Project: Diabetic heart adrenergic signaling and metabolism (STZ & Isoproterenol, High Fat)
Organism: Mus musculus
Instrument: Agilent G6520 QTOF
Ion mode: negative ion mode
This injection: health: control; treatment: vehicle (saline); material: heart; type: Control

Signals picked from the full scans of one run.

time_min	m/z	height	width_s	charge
5.16	301.078	1.0e3	40	-
5.18	214.143	2.0e3	13	-
5.18	994.555	1.4e3	55	-
5.18	287.148	8.4e2	20	-
5.20	357.214	9.3e2	15	-
5.21	900.464	1.9e3	47	1
5.21	97.023	1.7e3	64	-
5.21	313.221	1.3e3	9	-
5.21	471.328	8.0e2	20	-
5.23	1088.640	1.2e3	43	1
5.23	769.507	9.7e2	9	-
5.25	343.111	1.8e3	10	-
5.25	474.174	1.6e3	44	-
5.25	738.514	8.3e2	24	-
5.26	737.509	1.7e3	96	1
5.26	251.188	1.0e3	30	-
5.26	559.447	8.5e2	9	-
5.28	241.203	1.5e3	29	-
5.28	822.547	1.0e3	53	-
5.28	937.974	9.3e2	19	-
5.29	269.119	1.5e3	11	-
5.29	762.541	9.7e2	15	-
5.31	832.599	1.7e3	36	1
5.31	518.125	1.1e3	26	-
5.31	289.047	8.3e2	14	-
5.33	479.159	1.2e3	15	-
5.33	311.278	1.1e3	15	-
5.33	642.530	8.0e2	17	-
5.33	343.229	8.0e2	9	-
5.34	257.221	9.6e2	7	-
5.34	573.156	9.4e2	9	-
5.36	271.095	1.1e3	15	-
5.36	177.031	1.0e3	11	-
5.38	169.114	1.9e3	23	-
5.38	212.058	1.8e3	71	-
5.39	496.143	1.8e3	21	-
5.39	268.209	1.3e3	8	-
5.39	359.106	9.1e2	10	-
5.39	684.564	9.1e2	8	-
5.39	806.512	8.0e2	14	-
